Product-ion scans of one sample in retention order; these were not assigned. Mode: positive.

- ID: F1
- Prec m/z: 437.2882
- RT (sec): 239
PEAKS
- 437.2870:100
- 435.2656:16
- 139.0740:7
- 417.2540:6
- 99.0425:6
- 173.1208:6
- 99.0779:6
- 213.1049:6
- 347.2859:5
- 278.1049:5
- 209.0835:5
- 307.1831:5
- 245.1677:5
- 420.2548:5
- 377.2022:5
- 229.1105:4
- 357.2281:4
- 260.1302:4
- 313.9068:4
- 363.1721:4
- 267.1758:4
- 401.3070:4
- 435.2014:4
- 295.2135:4
- 403.2513:4
- 354.1924:4
- 359.2165:4
- 283.2539:3
//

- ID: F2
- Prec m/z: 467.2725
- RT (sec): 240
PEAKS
- 467.2683:100
- 139.0533:32
- 465.2602:26
- 251.1368:20
- 309.1852:14
- 193.1358:10
- 333.2191:10
- 97.0658:10
- 137.0651:9
- 166.0536:9
- 157.1211:8
- 253.1264:8
- 215.1180:8
- 265.1152:8
- 464.2554:8
- 193.0775:7
- 245.1603:7
- 209.1448:7
- 233.0686:7
- 422.3047:7
- 322.1069:7
- 429.2012:7
- 337.1277:6
- 229.1529:6
- 182.0881:6
- 449.3094:6
- 392.1985:6
- 257.0681:6
//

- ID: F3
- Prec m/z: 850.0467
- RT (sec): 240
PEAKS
- 807.9998:100
- 850.0430:35
- 809.0088:34
- 675.9893:33
- 243.9424:16
- 655.9689:16
- 337.2426:14
- 810.0295:12
- 319.9365:12
- 237.1439:11
- 350.2051:9
- 207.0592:9
- 299.9271:9
- 181.0637:8
- 774.2710:8
- 127.0746:8
- 179.0673:8
- 207.0768:8
- 265.1789:8
- 233.1629:8
- 532.2853:8
- 293.1275:7
- 407.1792:7
- 431.9412:7
- 179.1403:7
- 295.1007:7
- 154.0862:7
- 170.0915:7
//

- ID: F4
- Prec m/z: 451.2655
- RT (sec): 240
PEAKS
- 451.2647:100
- 335.1934:35
- 449.2531:30
- 167.1102:23
- 125.0973:18
- 159.0825:18
- 163.1081:18
- 305.1686:16
- 433.2610:16
- 169.1273:14
- 314.1680:14
- 249.1453:13
- 287.1183:13
- 277.2015:13
- 336.1797:12
- 183.1404:12
- 176.0484:12
- 139.1132:12
- 165.0894:12
- 166.0584:12
- 194.0549:11
- 245.1432:11
- 225.1153:10
- 431.2374:10
- 275.1986:10
- 310.1426:10
- 233.1140:9
- 277.1672:9
//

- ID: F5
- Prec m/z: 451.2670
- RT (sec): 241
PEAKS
- 451.2618:100
- 335.1778:35
- 449.2495:26
- 311.2176:16
- 433.2459:13
- 238.0211:11
- 223.1056:9
- 167.0665:8
- 207.1297:7
- 363.1734:7
- 387.1902:7
- 382.1038:7
- 225.1157:7
- 235.0772:7
- 326.1184:7
- 291.1156:7
- 375.2153:7
- 295.0963:6
- 208.1376:6
- 139.0525:6
- 227.1167:6
- 395.2363:6
- 165.1288:6
- 221.1575:5
- 319.1841:5
- 336.1802:5
- 429.2500:5
- 262.1194:5
//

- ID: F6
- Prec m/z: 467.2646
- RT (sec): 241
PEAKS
- 467.2654:100
- 251.1238:41
- 465.2529:35
- 333.1932:14
- 261.1013:10
- 171.1003:10
- 275.1102:9
- 431.2289:9
- 132.0999:8
- 139.0489:8
- 252.1294:8
- 223.1427:7
- 291.1555:7
- 429.3338:7
- 433.2266:7
- 464.2715:7
- 465.1687:7
- 109.0645:7
- 430.1602:6
- 351.1793:6
- 403.2072:6
- 412.2078:6
- 140.1224:6
- 179.1020:6
- 322.1479:6
- 352.8491:6
- 347.1380:6
- 193.1231:5
//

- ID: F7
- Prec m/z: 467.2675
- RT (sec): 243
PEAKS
- 467.2736:100
- 251.1262:35
- 465.2385:26
- 465.2896:22
- 293.1353:13
- 225.1103:12
- 294.1468:12
- 422.8894:12
- 191.1078:11
- 252.1239:11
- 157.0998:10
- 169.1180:10
- 239.1581:10
- 437.2177:9
- 249.1728:9
- 390.1930:9
- 191.1459:9
- 257.1967:9
- 105.0722:8
- 315.0802:8
- 117.0516:8
- 233.0763:8
- 123.0358:8
- 135.0762:8
- 353.1613:7
- 368.2107:7
- 271.0986:7
- 275.1393:7
//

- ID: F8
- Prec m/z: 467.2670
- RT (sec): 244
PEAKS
- 465.2821:100
- 251.1271:72
- 293.2161:72
- 319.1897:51
- 209.1161:44
- 268.1888:44
- 350.1952:42
- 222.1454:37
- 393.1932:37
- 211.0874:36
- 448.2405:35
- 235.0871:34
- 190.1079:34
- 367.1192:31
- 291.1613:29
- 197.0078:29
- 223.1661:29
- 311.1326:29
- 412.1219:29
- 107.0865:28
- 381.1292:28
- 354.0588:28
- 265.1417:27
- 362.1552:27
- 452.2653:27
- 193.1316:25
- 409.2101:25
- 173.0975:24
//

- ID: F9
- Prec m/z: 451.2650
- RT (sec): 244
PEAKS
- 451.2673:100
- 449.2543:31
- 449.2805:25
- 257.1762:19
- 335.1813:17
- 251.1185:15
- 309.1710:14
- 154.0905:14
- 164.0439:14
- 449.2115:13
- 207.1468:12
- 121.1024:11
- 309.2113:11
- 330.1799:11
- 279.1861:10
- 321.1511:10
- 227.1165:10
- 265.1002:9
- 407.2349:9
- 266.1541:9
- 430.2670:9
- 362.1843:9
- 434.2809:9
- 123.1155:8
- 245.1372:8
- 340.1147:8
- 275.1312:8
- 448.3011:8
//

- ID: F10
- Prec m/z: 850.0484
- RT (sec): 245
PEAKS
- 808.0035:100
- 850.0528:35
- 809.0010:20
- 348.9730:8
- 543.9659:8
- 177.0913:8
- 675.9916:7
- 212.0153:6
- 177.1267:6
- 209.0760:6
- 327.1348:6
- 809.9960:5
- 208.1364:5
- 207.0611:5
- 359.9445:5
- 414.3236:5
- 256.9730:5
- 219.1448:5
- 203.1415:5
- 163.0748:4
- 271.9363:4
- 176.1160:4
- 355.2365:4
- 811.0272:4
- 164.0459:4
- 211.1464:4
//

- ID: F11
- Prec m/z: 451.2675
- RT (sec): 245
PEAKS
- 451.2707:100
- 309.1710:29
- 449.2649:27
- 165.0904:16
- 167.0671:14
- 291.1530:14
- 177.1102:13
- 325.2202:10
- 99.0836:10
- 125.0989:9
- 369.1637:9
- 377.1751:9
- 159.1190:9
- 393.2173:9
- 306.1700:8
- 377.2006:8
- 224.0525:8
- 251.1170:8
- 335.1853:8
- 449.7507:8
- 312.1373:8
- 279.1142:7
- 275.1963:7
- 350.1892:7
- 178.1151:7
- 370.2150:7
- 209.0810:6
- 295.1894:6
//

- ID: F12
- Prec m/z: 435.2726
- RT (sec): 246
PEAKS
- 435.2702:100
- 192.0778:15
- 417.2583:15
- 297.1660:13
- 399.2438:11
- 167.1059:11
- 274.1570:10
- 227.1265:10
- 295.2165:10
- 349.1401:10
- 163.0739:10
- 433.2396:9
- 333.1900:9
- 239.1523:9
- 262.1573:9
- 211.0968:9
- 226.0839:9
- 302.1673:9
- 317.1689:9
- 159.0783:8
- 343.2522:8
- 162.0603:8
- 256.0618:8
- 431.1055:8
- 320.1508:8
- 401.2018:8
- 355.1566:7
- 349.0775:7
//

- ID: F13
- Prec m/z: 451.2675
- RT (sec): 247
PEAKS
- 451.2673:100
- 335.1929:37
- 309.1686:37
- 449.2532:31
- 293.1775:26
- 233.1157:23
- 435.2588:23
- 249.1515:23
- 139.0489:22
- 125.0941:20
- 430.3107:20
- 258.0801:17
- 248.9906:17
- 375.2133:16
- 252.1312:16
- 183.0781:16
- 232.1672:16
- 261.1182:16
- 377.1940:16
- 371.2187:15
- 308.1622:14
- 222.0930:14
- 262.1145:14
- 262.1454:14
- 377.2147:14
- 230.1817:13
- 333.1370:13
- 350.0765:13
//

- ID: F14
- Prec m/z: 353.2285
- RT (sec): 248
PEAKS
- 353.2277:100
- 351.2178:12
- 149.0939:7
- 160.1178:6
- 250.1052:6
- 309.1987:5
- 222.0898:5
- 284.0491:5
- 111.0853:5
- 177.1078:4
- 252.1611:4
- 319.1850:4
- 293.1482:4
- 123.0790:3
- 169.1180:3
- 306.1771:3
- 336.2316:3
- 306.2060:3
- 239.1527:3
- 151.1129:2
//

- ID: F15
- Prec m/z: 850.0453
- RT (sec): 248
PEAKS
- 807.9921:100
- 850.0394:41
- 809.0025:22
- 319.9310:21
- 207.0638:19
- 675.9747:16
- 451.9581:11
- 517.3224:10
- 431.9435:9
- 209.0778:8
- 695.9973:8
- 227.9271:8
- 563.9576:7
- 167.0680:7
- 308.0925:7
- 449.2640:7
- 175.1130:7
- 193.1211:7
- 656.9564:7
- 169.0983:7
- 251.0883:6
- 507.3240:6
- 636.9822:6
- 164.9610:6
- 565.9962:6
- 175.9886:6
- 242.1367:6
- 187.1129:6
//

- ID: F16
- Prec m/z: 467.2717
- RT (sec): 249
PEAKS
- 467.2715:100
- 465.2386:42
- 449.2553:23
- 225.1130:15
- 251.1198:12
- 447.2580:11
- 237.1411:10
- 451.2826:9
- 433.2388:9
- 267.1484:9
- 387.1930:9
- 429.3006:8
- 183.1013:8
- 231.1339:7
- 432.2389:7
- 184.0915:7
- 198.1159:7
- 237.1123:7
- 249.1511:7
- 324.1682:7
- 459.2728:7
- 433.2750:7
- 388.2173:7
- 464.3295:7
- 210.0784:7
- 91.0547:6
- 229.1534:6
- 431.2368:6
//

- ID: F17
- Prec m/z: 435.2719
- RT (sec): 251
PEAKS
- 435.2671:100
- 418.2498:14
- 433.2196:14
- 417.2471:13
- 253.1400:10
- 291.1909:10
- 133.1048:9
- 401.2324:9
- 267.1724:9
- 417.2778:9
- 105.0713:8
- 179.0666:8
- 93.0698:7
- 173.0805:7
- 177.0487:7
- 163.0758:7
- 313.2419:7
- 238.1592:7
- 255.2354:6
- 249.1391:6
- 271.1548:6
- 143.0829:6
- 398.1809:6
- 215.1726:5
- 331.1337:5
- 350.1671:5
- 297.1637:5
- 341.1287:5
//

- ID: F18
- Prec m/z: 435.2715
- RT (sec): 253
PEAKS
- 435.2689:100
- 433.2615:20
- 181.0497:8
- 226.0805:7
- 261.0804:7
- 417.2704:6
- 165.0913:6
- 399.2773:6
- 417.1501:5
- 193.0992:5
- 293.1331:5
- 131.0723:5
- 291.1871:4
- 312.2208:4
- 173.1156:4
- 299.1743:4
- 354.1601:4
- 419.2736:4
- 168.0935:4
- 177.0553:4
- 209.1281:4
- 225.1308:4
- 303.1662:4
- 109.0585:4
- 175.0777:4
- 251.1245:4
- 347.0909:4
- 357.1339:4
//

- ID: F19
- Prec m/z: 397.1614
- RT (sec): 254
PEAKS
- 245.1167:100
- 397.1591:90
- 246.1187:57
- 163.0424:40
- 165.0558:37
- 146.1024:27
- 175.0391:25
- 395.2034:25
- 223.0862:23
- 259.1226:23
- 275.1472:22
- 377.2792:22
- 251.1573:21
- 121.0684:21
- 395.2536:21
- 293.1750:20
- 177.0459:20
- 384.1819:19
- 125.0954:19
- 109.0978:19
- 378.2314:17
- 185.0943:17
- 211.0952:17
- 311.1824:17
- 231.1688:16
- 253.1712:16
- 234.1056:16
- 395.1811:16
//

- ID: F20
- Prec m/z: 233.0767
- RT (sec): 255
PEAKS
- 105.0704:100
- 217.1474:62
- 215.0851:58
- 154.9881:24
//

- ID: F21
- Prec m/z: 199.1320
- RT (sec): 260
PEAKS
- 97.1029:100
- 125.1030:100
- 181.0991:96
- 107.0488:91
- 176.9785:88
- 199.1302:87
- 171.0943:50
//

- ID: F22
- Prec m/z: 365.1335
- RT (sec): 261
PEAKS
- 365.1340:100
- 363.2159:28
- 167.0646:20
- 363.1375:16
- 123.0763:16
- 347.1686:16
- 138.0945:15
- 363.3255:15
- 253.1977:13
- 286.1870:12
- 210.1073:11
- 250.0820:11
- 293.2119:11
- 216.1065:11
- 125.0632:11
- 346.2363:11
- 345.1514:9
- 137.0890:9
- 183.0636:9
- 279.0548:9
- 316.1932:8
- 327.2482:8
- 225.1095:7
- 209.1140:6
- 261.1517:6
- 293.1371:5
//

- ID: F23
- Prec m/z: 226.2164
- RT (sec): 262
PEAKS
- 226.2131:100
- 204.9630:27
- 149.0621:23
- 168.1416:22
- 167.1423:22
- 209.1501:19
- 207.1028:17
- 191.1846:16
- 101.0674:15
- 207.1448:14
//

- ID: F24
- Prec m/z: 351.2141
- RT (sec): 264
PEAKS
- 351.2126:100
- 349.2041:74
- 327.1627:35
- 107.0904:30
- 193.1362:29
- 298.0841:28
- 91.0544:27
- 292.1523:22
- 193.1584:21
- 259.1295:21
- 313.0747:19
- 290.1920:19
- 299.1933:19
- 208.0994:19
- 127.0441:14
- 333.2699:14
- 288.2412:13
- 203.1371:9
- 179.1428:4
//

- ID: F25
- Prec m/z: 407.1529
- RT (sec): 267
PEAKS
- 407.1475:100
- 353.2156:20
- 315.1222:17
- 287.1140:17
- 169.0435:16
- 257.1958:16
- 299.2359:15
- 217.1164:14
- 362.2122:14
- 405.2704:13
- 199.1474:13
- 293.2065:13
- 183.0976:12
- 387.2974:12
- 346.1759:11
- 179.0878:11
- 271.1729:10
- 210.1231:10
- 360.2095:10
- 245.1114:9
- 199.1350:9
- 195.1377:9
- 251.2051:9
- 390.2083:8
- 405.2089:8
- 391.2210:8
- 369.1616:7
- 103.0256:7
//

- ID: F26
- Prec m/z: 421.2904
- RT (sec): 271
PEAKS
- 421.2927:100
- 419.2721:9
- 165.0963:7
- 362.2449:7
- 403.2879:7
- 193.1236:7
- 221.0798:6
- 419.2332:6
- 391.1632:6
- 259.2077:5
- 180.1102:5
- 380.1950:5
- 167.1015:5
- 201.1972:5
- 308.1132:5
- 268.1365:5
- 261.0340:4
- 321.2656:4
- 417.1746:4
- 175.0806:4
- 231.1608:4
- 359.1498:4
- 249.1047:4
- 237.1484:3
- 359.2199:3
- 361.1600:3
- 219.1051:3
- 404.2141:3
//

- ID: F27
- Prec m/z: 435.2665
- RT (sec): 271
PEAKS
- 435.2696:100
- 433.2513:16
- 419.2755:11
- 179.1057:9
- 209.1145:9
- 416.2090:8
- 167.1011:8
- 329.1895:7
- 389.2200:7
- 262.1605:7
- 413.1933:7
- 416.2327:6
- 289.1764:6
- 157.0133:6
- 337.7683:6
- 166.1335:5
- 199.1343:5
- 275.1234:5
- 319.1938:5
- 227.1756:5
- 150.0666:5
- 377.1086:5
- 147.0856:4
- 420.2150:4
- 433.2179:4
- 361.1643:4
- 373.1200:4
- 418.1937:3
//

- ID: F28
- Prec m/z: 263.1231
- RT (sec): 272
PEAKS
- 263.1221:100
- 160.0458:8
- 109.1026:7
- 149.1359:6
- 114.0922:5
- 259.0047:5
- 235.0112:5
- 261.1009:2
//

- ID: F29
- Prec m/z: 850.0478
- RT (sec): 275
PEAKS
- 808.0027:100
- 850.0510:39
- 809.0063:31
- 675.9913:11
- 563.9625:8
- 236.9657:6
- 431.9567:4
//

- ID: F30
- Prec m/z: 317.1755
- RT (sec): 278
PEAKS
- 299.1656:100
- 317.1796:66
- 221.1242:23
- 199.1624:20
- 113.1347:14
- 235.1789:11
- 105.0304:10
- 207.1009:10
- 277.1888:10
- 189.1277:10
- 200.1783:9
- 289.1837:9
- 299.2603:8
- 193.0888:6
- 315.2528:5
//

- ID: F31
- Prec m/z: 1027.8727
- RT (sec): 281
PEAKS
- 240.2335:100
- 343.2950:58
- 685.5853:41
- 686.5905:24
- 241.2351:13
- 344.2993:11
- 687.6014:6
//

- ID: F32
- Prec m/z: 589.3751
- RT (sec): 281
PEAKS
- 277.1830:100
- 193.0886:57
- 207.1039:45
- 125.1296:41
- 165.0598:23
- 85.1008:18
- 111.1188:17
- 179.0712:17
- 221.1227:15
- 248.1374:12
- 240.2232:12
- 240.2435:11
- 261.1477:10
- 263.0708:10
- 140.1505:10
- 161.1181:10
- 223.1190:9
- 139.1498:9
- 574.2804:8
- 295.1832:8
- 167.0523:8
- 235.1342:8
- 276.2294:8
- 296.1932:8
- 407.3019:8
- 344.2958:7
- 371.1760:7
- 497.3115:7
//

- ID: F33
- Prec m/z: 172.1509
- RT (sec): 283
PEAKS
- 172.1540:100
- 128.1066:57
- 142.1208:39
- 168.1413:38
- 170.1554:22
- 114.0918:16
- 154.1254:14
- 100.0717:12
- 143.1215:12
- 156.1402:12
- 169.1484:10
- 104.0745:9
- 158.1416:6
- 140.1061:5
- 128.1561:3
//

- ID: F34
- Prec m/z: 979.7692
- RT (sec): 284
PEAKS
- 240.2305:100
- 343.2958:47
- 685.5922:34
- 686.5872:30
- 241.2368:13
- 365.2747:12
- 344.2967:10
- 681.4474:8
- 688.6094:8
- 688.5737:5
- 687.5397:4
- 571.3557:4
//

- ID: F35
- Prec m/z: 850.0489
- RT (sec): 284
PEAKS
- 808.0014:100
- 850.0454:40
- 809.0078:17
- 675.9786:15
- 563.9677:6
- 431.9479:5
- 343.3053:5
- 328.9669:4
- 240.2445:4
- 583.9689:4
- 523.9689:4
//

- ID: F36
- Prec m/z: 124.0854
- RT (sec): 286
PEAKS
- 124.0870:100
- 123.0928:30
- 123.0757:28
- 123.1176:26
//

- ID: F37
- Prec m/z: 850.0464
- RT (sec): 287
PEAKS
- 808.0009:100
- 850.0442:32
- 809.0013:19
- 675.9811:9
- 655.9769:5
- 563.9544:5
- 319.9340:4
//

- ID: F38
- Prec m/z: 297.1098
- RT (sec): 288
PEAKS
- 257.2384:100
- 183.0927:79
- 295.2287:79
- 104.9602:69
- 108.0908:63
- 215.1821:62
- 258.2519:62
- 239.2370:61
- 281.2671:54
- 260.1815:50
- 221.2244:49
- 93.0731:46
- 252.2002:46
- 163.0999:41
- 277.2236:41
- 129.1024:14
//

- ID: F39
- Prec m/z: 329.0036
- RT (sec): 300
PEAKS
- 174.9913:100
- 98.9825:92
- 250.9975:69
- 252.9980:38
- 116.9969:29
- 176.9892:29
- 311.2320:20
- 176.0003:16
- 180.1098:14
- 327.1941:14
- 121.0619:14
- 199.1486:13
- 329.0010:12
- 181.1078:12
- 197.1202:12
- 311.2903:11
- 195.0065:10
- 327.0074:10
- 137.0616:10
- 251.2019:10
- 293.2175:10
- 273.1859:9
- 309.2228:9
- 264.0053:9
- 91.0550:9
- 171.1151:9
- 135.0889:8
- 252.1979:8
//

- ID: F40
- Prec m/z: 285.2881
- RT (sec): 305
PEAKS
- 240.2321:100
- 241.2350:54
- 217.1385:24
- 227.1985:23
- 141.1599:21
- 261.2521:21
- 137.0601:20
- 185.1466:19
- 207.1327:19
- 116.1088:19
- 141.0874:12
- 226.1717:11
- 251.1667:11
- 267.1977:10
- 250.1852:10
//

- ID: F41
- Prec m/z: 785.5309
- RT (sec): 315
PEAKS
- 371.3242:100
- 268.2624:98
- 372.3300:21
- 269.2662:15
//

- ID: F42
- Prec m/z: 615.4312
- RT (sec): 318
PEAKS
- 615.4240:100
- 133.0838:34
- 201.1827:30
- 245.2112:21
- 123.0482:19
- 263.2174:18
- 223.1531:16
- 478.2922:16
- 181.1009:15
- 161.1220:15
- 277.1882:15
- 100.0819:15
- 177.1100:14
- 309.1891:14
- 285.1488:14
- 305.1377:14
- 157.1552:13
- 185.0982:13
- 285.1934:13
- 283.1661:12
- 413.2547:12
- 133.1031:12
- 205.0748:12
- 473.3412:12
- 171.1145:12
- 249.1404:11
- 514.3610:11
- 299.1599:11
//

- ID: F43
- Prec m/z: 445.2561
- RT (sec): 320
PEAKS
- 305.2668:100
- 306.2714:25
- 151.0967:19
- 351.1539:19
- 349.3053:11
- 367.2010:10
- 307.2701:9
- 379.1784:8
- 352.1484:7
- 99.0748:6
- 125.0943:6
- 239.0908:5
- 366.3162:5
- 243.1539:5
- 99.1178:5
- 123.0199:5
- 343.1524:5
- 393.2708:5
- 232.0437:4
- 361.1750:4
- 259.1990:4
- 195.1195:4
- 385.1921:4
//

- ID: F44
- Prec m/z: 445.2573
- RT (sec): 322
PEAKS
- 305.2666:100
- 306.2687:17
- 151.0939:11
- 307.2763:5
- 243.2285:5
- 349.2950:4
//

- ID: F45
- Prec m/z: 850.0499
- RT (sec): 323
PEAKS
- 808.0059:100
- 850.0516:38
- 327.2500:26
- 675.9822:20
- 809.0079:18
- 407.2089:16
- 371.2779:7
- 543.9598:6
- 563.9796:6
- 359.9432:6
- 655.9838:6
- 451.2408:6
- 452.2418:5
- 228.9137:4
//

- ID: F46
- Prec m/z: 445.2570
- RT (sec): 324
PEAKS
- 305.2704:100
- 306.2676:20
- 349.2906:13
- 231.0532:10
- 307.2678:8
- 365.3027:7
- 89.0580:7
- 385.2260:6
- 195.1269:6
- 219.1377:6
- 369.1434:6
- 249.1528:5
- 367.2984:5
- 161.1337:5
- 151.0934:5
- 299.1981:4
- 125.0938:4
- 97.0644:4
- 251.1851:4
- 109.0629:4
- 236.1147:4
//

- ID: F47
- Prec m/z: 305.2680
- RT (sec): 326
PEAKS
- 151.0959:100
- 305.2711:73
- 133.0863:66
- 89.0616:31
- 152.1059:16
- 183.1039:14
- 99.1178:11
- 117.0857:11
- 199.2117:10
- 189.1240:9
- 230.1275:9
- 172.1172:9
- 183.1711:9
- 217.2130:8
- 116.0662:8
- 273.1888:8
- 193.0856:7
- 303.2422:7
- 259.2061:6
- 223.1389:6
- 289.2156:4
//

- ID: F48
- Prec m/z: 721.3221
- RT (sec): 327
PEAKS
- 327.2495:100
- 407.2057:69
- 328.2487:16
- 408.2080:11
- 337.1076:8
- 409.2180:4
//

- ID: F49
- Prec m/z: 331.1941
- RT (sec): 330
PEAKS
- 268.2637:100
- 329.3156:32
- 269.2754:15
- 253.2153:14
- 314.1849:12
- 122.0792:10
- 86.0607:10
- 315.1929:10
- 313.1822:9
- 313.2569:9
- 313.2188:8
- 270.2850:7
- 203.1791:7
- 319.1682:7
- 187.1495:6
- 89.0219:4
//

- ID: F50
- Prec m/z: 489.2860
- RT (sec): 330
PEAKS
- 349.2946:100
- 350.2953:34
- 195.1225:10
- 393.3148:9
- 239.1495:7
- 410.3477:6
- 133.0896:5
//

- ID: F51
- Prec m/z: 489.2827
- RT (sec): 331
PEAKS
- 349.2955:100
- 350.3013:25
- 133.0876:10
- 195.1212:10
- 410.3487:8
- 177.1192:5
- 89.0582:4
- 196.1230:4
//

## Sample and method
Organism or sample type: Homo sapiens
Acquired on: maXis
Preparation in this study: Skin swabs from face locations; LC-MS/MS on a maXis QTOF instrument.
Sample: treatment: Colgate facial cleanser; time: day 1, 24 hours after first use; material: facial skin swab
Project: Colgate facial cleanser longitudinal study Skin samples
